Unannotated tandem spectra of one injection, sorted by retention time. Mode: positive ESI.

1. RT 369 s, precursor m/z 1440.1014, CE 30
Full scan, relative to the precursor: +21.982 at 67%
#mass/charge,rel. int. %
71.086,4
85.101,3
95.086,5
109.101,2
109.961,2
159.825,3
253.253,4
304.195,11
579.435,5
579.535,100
712.115,5
720.551,3
913.590,3
1059.886,3
1294.039,3

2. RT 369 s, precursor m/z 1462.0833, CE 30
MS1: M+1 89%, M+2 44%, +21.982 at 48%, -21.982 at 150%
#mass/charge,rel. int. %
90.028,6
95.857,7
120.966,31
164.009,47
304.185,12
304.223,33
360.888,7
579.536,28
601.514,13
699.493,12
711.273,10
742.533,100
1346.030,8

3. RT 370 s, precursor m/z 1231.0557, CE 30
#mass/charge,rel. int. %
96.940,5
104.054,4
304.186,10
304.224,14
588.532,95
665.402,7
665.514,100

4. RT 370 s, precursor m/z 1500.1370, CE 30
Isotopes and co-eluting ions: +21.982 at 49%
#mass/charge,rel. int. %
81.070,7
83.883,3
89.131,4
95.085,16
182.637,4
285.754,5
304.194,14
363.289,7
364.262,10
391.321,33
605.443,6
605.551,100
707.534,4
784.588,5
1349.280,4

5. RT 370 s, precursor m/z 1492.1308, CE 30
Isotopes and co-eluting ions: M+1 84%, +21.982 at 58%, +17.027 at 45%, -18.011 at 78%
#mass/charge,rel. int. %
81.070,5
83.085,2
85.101,2
95.086,6
97.101,2
109.101,5
111.117,3
304.211,8
341.305,3
605.549,100

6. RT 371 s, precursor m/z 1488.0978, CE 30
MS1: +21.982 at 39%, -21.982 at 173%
#mass/charge,rel. int. %
84.115,9
120.966,24
164.008,78
304.201,40
304.235,11
579.532,16
601.522,12
605.552,11
627.530,19
742.532,64
768.549,100
1442.360,14

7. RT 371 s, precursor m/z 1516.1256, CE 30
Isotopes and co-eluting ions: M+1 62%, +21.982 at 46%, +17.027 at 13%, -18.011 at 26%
#mass/charge,rel. int. %
70.827,8
81.070,8
83.964,7
93.404,9
103.135,8
109.101,8
120.966,64
126.642,7
134.420,8
143.316,8
164.008,85
165.272,8
184.073,31
202.350,8
217.141,8
238.032,8
278.522,7
304.211,53
605.550,75
627.535,12
628.537,41
629.549,76
712.564,13
768.547,19
769.556,100
770.561,65

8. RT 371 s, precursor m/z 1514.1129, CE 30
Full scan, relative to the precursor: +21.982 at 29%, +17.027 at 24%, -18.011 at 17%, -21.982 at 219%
#mass/charge,rel. int. %
85.391,2
95.086,3
110.211,2
120.966,41
164.008,48
184.074,4
197.119,2
291.423,2
304.211,12
315.232,2
327.946,2
419.333,2
540.044,2
605.550,25
627.534,36
712.564,3
725.507,16
768.552,100

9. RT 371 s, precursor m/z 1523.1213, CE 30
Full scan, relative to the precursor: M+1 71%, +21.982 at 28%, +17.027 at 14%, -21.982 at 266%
#mass/charge,rel. int. %
81.070,6
90.063,5
120.966,92
164.008,100
177.576,6
184.075,9
186.012,6
232.989,6
261.783,6
290.108,5
304.199,20
304.234,7
325.550,6
340.444,6
429.742,6
605.548,28
627.527,25
628.538,11
725.504,8
726.511,10
733.507,10
734.513,12
760.375,7
768.549,64
769.556,64
776.559,57
777.563,71

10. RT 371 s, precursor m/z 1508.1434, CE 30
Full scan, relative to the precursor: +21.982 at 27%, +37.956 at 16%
#mass/charge,rel. int. %
79.054,4
81.070,14
83.085,3
93.070,10
95.085,13
107.085,6
109.101,4
121.101,8
135.117,4
184.073,11
266.284,8
279.267,6
304.207,8
363.288,14
364.261,36
391.320,100
392.291,6
613.552,12
754.568,9

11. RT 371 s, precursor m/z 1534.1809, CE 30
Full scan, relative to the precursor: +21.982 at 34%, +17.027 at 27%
#mass/charge,rel. int. %
86.097,8
119.041,2
148.936,2
184.073,100
189.866,2
282.195,2
304.224,10
391.323,5
712.709,3
776.546,3
788.615,27
790.526,4
791.543,2

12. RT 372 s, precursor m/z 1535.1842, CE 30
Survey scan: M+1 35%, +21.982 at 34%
#mass/charge,rel. int. %
119.003,3
184.073,100
207.410,4
304.216,17
323.499,4
391.324,4
626.796,4
788.617,16
789.620,15
975.897,4
1213.720,4

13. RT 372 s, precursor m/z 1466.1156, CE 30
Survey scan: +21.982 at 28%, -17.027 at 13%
#mass/charge,rel. int. %
71.086,8
237.770,8
304.211,42
530.083,9
579.535,84
605.548,100
691.586,8
712.836,10

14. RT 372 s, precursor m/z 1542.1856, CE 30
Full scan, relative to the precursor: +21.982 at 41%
#mass/charge,rel. int. %
75.985,2
86.096,8
94.577,2
98.011,2
120.966,4
124.951,2
125.000,2
159.436,2
173.230,2
175.224,2
184.073,100
304.209,13
351.503,3
354.102,2
605.545,3
655.557,8
788.612,13
796.619,3
987.503,2

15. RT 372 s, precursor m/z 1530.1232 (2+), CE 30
#mass/charge,rel. int. %
97.101,7
120.966,14
164.008,31
195.994,7
298.735,8
304.194,30
401.063,8
453.780,8
605.551,17
643.562,8
733.506,30
776.557,100
790.526,12
1224.914,9
1274.465,9

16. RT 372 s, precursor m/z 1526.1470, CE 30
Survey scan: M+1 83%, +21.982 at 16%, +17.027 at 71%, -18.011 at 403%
#mass/charge,rel. int. %
78.672,5
81.070,12
83.086,6
93.070,8
95.086,21
97.101,7
107.085,5
109.101,5
111.117,5
133.291,5
150.927,4
164.008,11
191.220,5
236.319,6
241.406,5
287.361,5
304.224,24
364.262,25
390.280,7
391.321,76
605.551,69
631.567,100
712.633,7
768.543,6
790.535,10
1133.198,6

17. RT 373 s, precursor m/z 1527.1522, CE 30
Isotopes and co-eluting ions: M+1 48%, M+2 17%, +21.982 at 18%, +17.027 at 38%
#mass/charge,rel. int. %
81.070,42
83.086,16
92.261,7
93.070,11
95.086,33
97.101,12
104.575,8
109.101,15
111.117,8
118.028,8
120.966,12
121.102,8
125.767,8
131.085,7
135.117,11
150.344,7
153.089,8
164.008,27
184.073,11
263.049,8
304.192,14
364.262,14
390.276,12
391.320,94
392.323,33
605.549,63
606.556,58
631.568,100
632.570,76
711.106,15
776.543,10
850.781,8
875.576,8
912.284,8
1193.941,8

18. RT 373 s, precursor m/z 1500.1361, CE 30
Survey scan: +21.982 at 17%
#mass/charge,rel. int. %
71.086,5
79.054,3
81.070,11
83.086,5
85.101,4
93.070,5
95.086,12
97.101,6
107.085,3
109.101,7
111.117,2
121.101,5
123.117,2
135.117,5
265.253,3
266.284,4
279.268,3
363.290,3
364.261,18
391.320,48
605.550,100
613.554,6
746.569,3
754.573,4

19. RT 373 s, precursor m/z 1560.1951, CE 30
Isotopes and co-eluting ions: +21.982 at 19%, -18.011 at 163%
#mass/charge,rel. int. %
86.097,6
91.374,5
94.421,4
100.917,4
184.073,100
304.213,32
408.341,5
519.229,5
673.997,5
714.272,6
815.626,6
1036.363,5
1062.859,5

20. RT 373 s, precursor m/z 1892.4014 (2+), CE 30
#mass/charge,rel. int. %
71.009,3
79.529,3
81.070,5
83.085,4
95.086,12
120.966,40
124.377,3
164.008,91
177.384,4
184.074,5
211.842,4
273.890,5
304.194,14
309.990,4
378.606,4
391.320,14
605.550,58
606.555,29
627.534,39
628.532,24
711.085,6
725.506,16
726.516,6
733.516,5
754.574,5
768.552,100
769.555,64
770.550,8
776.560,26
777.561,7
790.532,26
791.535,15
921.616,4
1722.401,4
2033.482,4
3713.769,4

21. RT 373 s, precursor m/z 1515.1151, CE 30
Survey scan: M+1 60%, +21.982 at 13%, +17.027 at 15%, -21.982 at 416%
#mass/charge,rel. int. %
71.086,3
78.729,2
81.070,5
83.085,3
85.503,3
95.085,10
97.101,2
109.101,3
120.966,68
159.801,2
164.008,89
184.073,10
304.222,10
352.044,2
391.002,2
605.552,26
606.550,17
618.060,3
627.531,31
628.536,29
712.609,3
722.589,2
725.505,13
726.514,15
768.396,4
768.552,100
769.554,95
805.436,2
867.103,2

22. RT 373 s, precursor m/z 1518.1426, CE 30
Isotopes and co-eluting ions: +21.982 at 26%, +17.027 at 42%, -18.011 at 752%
#mass/charge,rel. int. %
70.171,2
71.086,3
81.070,9
83.085,7
85.101,3
93.070,2
95.086,13
97.101,7
109.101,9
120.966,3
121.102,2
123.118,2
133.961,2
135.117,4
164.008,3
184.073,4
265.254,3
293.282,2
304.214,10
605.551,75
630.548,3
631.566,100
712.524,2
712.655,2
768.552,4
771.560,2

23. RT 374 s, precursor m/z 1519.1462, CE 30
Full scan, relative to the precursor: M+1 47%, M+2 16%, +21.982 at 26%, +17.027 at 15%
#mass/charge,rel. int. %
70.868,4
71.086,6
77.012,3
81.070,26
82.513,4
83.085,22
93.069,7
94.145,4
95.086,38
97.101,14
109.101,17
111.116,5
120.966,8
121.101,8
123.116,5
135.116,7
149.132,5
149.269,4
154.927,4
164.008,17
165.163,5
184.073,23
265.252,8
266.737,4
276.293,4
287.696,4
304.204,18
308.293,7
526.350,4
605.550,100
606.554,79
631.566,98
632.570,91
768.547,16
776.539,5

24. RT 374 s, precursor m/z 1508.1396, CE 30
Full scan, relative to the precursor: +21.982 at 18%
#mass/charge,rel. int. %
79.054,4
81.070,9
83.085,4
93.070,7
95.085,10
97.101,3
107.085,5
109.101,4
121.101,7
123.116,3
135.117,5
184.072,6
266.285,8
279.268,5
363.289,5
364.261,38
391.320,100
613.554,12
754.578,8

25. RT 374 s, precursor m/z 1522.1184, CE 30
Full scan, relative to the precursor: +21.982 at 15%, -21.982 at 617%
#mass/charge,rel. int. %
74.881,5
90.240,6
120.966,92
135.116,6
164.008,100
304.198,27
605.546,23
606.552,9
627.534,23
628.530,27
665.498,6
725.513,7
726.510,9
733.514,23
734.511,10
768.550,89
769.554,91
776.557,77
777.558,82
942.230,6

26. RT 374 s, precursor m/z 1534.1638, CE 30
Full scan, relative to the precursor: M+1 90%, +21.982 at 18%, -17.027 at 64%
#mass/charge,rel. int. %
79.054,5
81.070,9
93.070,4
95.085,18
97.065,4
102.316,4
108.670,4
121.101,6
135.948,4
179.134,4
179.989,4
180.274,4
184.073,71
200.000,3
304.187,9
304.228,12
364.262,15
390.276,21
391.320,100
605.550,5
639.572,8
711.047,5
780.586,6
788.622,9

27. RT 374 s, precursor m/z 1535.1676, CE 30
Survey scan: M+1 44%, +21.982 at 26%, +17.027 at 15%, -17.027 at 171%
#mass/charge,rel. int. %
72.236,6
79.054,10
81.070,25
86.096,9
93.070,9
95.086,12
103.573,5
105.899,7
121.101,7
125.091,6
184.073,100
266.289,7
304.199,30
364.262,11
390.276,13
391.321,85
392.325,41
712.700,8
788.610,8

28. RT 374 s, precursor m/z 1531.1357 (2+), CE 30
#mass/charge,rel. int. %
73.456,9
74.506,9
77.671,8
81.070,10
113.633,8
120.966,43
134.714,8
164.008,37
184.073,18
304.199,51
339.383,11
552.157,9
605.551,46
606.553,39
643.567,38
644.571,22
712.832,18
733.514,36
734.513,36
768.541,13
776.558,100
777.561,94
1420.833,10
2255.158,11

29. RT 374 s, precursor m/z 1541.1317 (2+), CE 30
#mass/charge,rel. int. %
74.449,11
97.384,12
109.112,11
120.966,54
127.636,15
144.699,12
164.009,100
184.073,15
304.204,67
352.545,13
488.190,15
653.545,17
654.551,20
768.553,27
769.544,63
794.565,52
795.573,74
865.345,15
943.373,13
1572.016,18

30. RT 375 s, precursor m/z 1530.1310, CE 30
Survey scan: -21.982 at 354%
#mass/charge,rel. int. %
76.905,10
81.070,11
95.085,13
99.585,10
120.966,18
164.008,42
184.074,18
204.403,9
218.911,9
244.991,10
304.204,62
317.455,10
399.949,9
553.853,11
571.644,10
605.553,37
635.544,17
643.564,44
733.513,41
776.557,100
790.524,10
917.961,10
1067.561,10

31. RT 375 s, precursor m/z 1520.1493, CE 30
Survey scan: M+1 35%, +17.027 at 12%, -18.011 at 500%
#mass/charge,rel. int. %
81.070,13
83.086,12
83.169,9
95.085,16
99.012,9
184.074,65
259.545,9
304.224,25
605.547,40
606.552,78
607.557,33
631.561,41
632.570,100
633.571,39
703.894,9
711.083,12

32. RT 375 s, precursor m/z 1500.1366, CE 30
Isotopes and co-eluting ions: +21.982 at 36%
#mass/charge,rel. int. %
71.086,4
79.054,4
81.070,10
83.085,5
85.101,2
93.070,4
95.086,12
97.101,5
107.086,3
109.101,6
121.101,3
123.116,3
135.117,3
184.074,7
266.285,3
304.197,4
363.291,6
364.261,19
391.320,42
605.550,100
613.559,7
746.583,2
754.570,4

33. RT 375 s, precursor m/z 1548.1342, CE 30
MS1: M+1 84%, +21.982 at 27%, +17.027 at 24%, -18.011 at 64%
#mass/charge,rel. int. %
93.070,12
97.650,10
115.529,10
120.966,72
164.008,95
179.013,10
184.073,19
256.534,12
304.197,27
523.871,12
627.533,15
653.556,13
711.103,16
768.556,100
776.549,40
794.567,43
802.569,65
1513.774,12

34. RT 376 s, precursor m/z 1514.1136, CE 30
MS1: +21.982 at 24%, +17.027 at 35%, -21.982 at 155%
#mass/charge,rel. int. %
77.840,3
104.297,3
120.966,30
147.251,3
164.008,45
169.747,3
182.466,3
184.073,6
304.207,18
452.985,4
605.547,21
627.530,31
632.894,3
725.506,18
768.553,100
927.532,4
1212.486,3

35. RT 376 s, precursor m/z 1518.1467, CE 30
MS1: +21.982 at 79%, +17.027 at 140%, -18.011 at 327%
#mass/charge,rel. int. %
75.275,5
81.070,11
83.086,7
95.086,14
117.757,6
120.966,6
184.073,40
209.994,6
211.104,6
211.284,6
255.639,7
304.209,28
518.404,7
605.550,87
631.567,100
711.097,9
772.599,8
1066.434,7

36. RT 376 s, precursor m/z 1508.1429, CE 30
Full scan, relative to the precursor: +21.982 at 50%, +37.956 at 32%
#mass/charge,rel. int. %
78.795,7
81.070,9
92.228,8
95.085,8
115.350,6
119.086,7
184.074,10
200.590,7
270.215,9
304.209,46
363.289,15
364.260,17
391.320,100
546.399,9
712.937,9
730.132,8
788.836,10

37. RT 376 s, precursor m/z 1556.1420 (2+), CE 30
#mass/charge,rel. int. %
82.553,16
84.148,19
91.827,17
120.966,72
164.008,96
184.073,34
202.353,18
230.444,21
304.213,100
326.592,17
659.833,20
711.104,28
733.509,26
759.522,23
776.550,86
802.564,97
2610.994,21

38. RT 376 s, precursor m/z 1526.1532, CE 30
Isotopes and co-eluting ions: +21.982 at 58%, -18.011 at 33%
#mass/charge,rel. int. %
79.476,6
81.070,12
95.085,23
109.101,9
115.975,5
121.101,7
134.141,6
173.526,6
184.073,34
209.703,7
267.271,7
304.189,11
304.228,13
304.666,6
308.298,7
384.193,7
390.278,26
391.322,69
405.206,5
605.550,100
631.560,38
644.032,5
647.820,7
875.742,7
1110.227,7

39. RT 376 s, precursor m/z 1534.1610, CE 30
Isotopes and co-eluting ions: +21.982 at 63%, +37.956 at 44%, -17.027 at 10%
#mass/charge,rel. int. %
125.629,14
184.073,24
304.212,97
344.309,17
390.275,26
391.322,100
392.325,18
513.469,14
1282.359,17

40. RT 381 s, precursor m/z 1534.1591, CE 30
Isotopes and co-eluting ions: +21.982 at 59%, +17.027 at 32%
#mass/charge,rel. int. %
81.070,13
95.086,11
105.120,9
109.101,9
136.205,10
141.200,7
209.949,7
210.263,8
283.821,7
294.319,9
304.188,29
304.228,24
363.287,56
389.305,100
392.292,65
439.135,9
617.591,9
712.986,11
959.421,9
1169.385,9
1264.526,9

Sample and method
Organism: Homo sapiens
Instrument: Thermo Q Exactive HF hybrid Orbitrap
Treatment: fatty acid supplementation
Mass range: highmz
Genotype: HADHA mutant
Method: reversed phase C18, positive mode
Material: iPSC-derived cardiomyocytes
Time: 6 days
Project: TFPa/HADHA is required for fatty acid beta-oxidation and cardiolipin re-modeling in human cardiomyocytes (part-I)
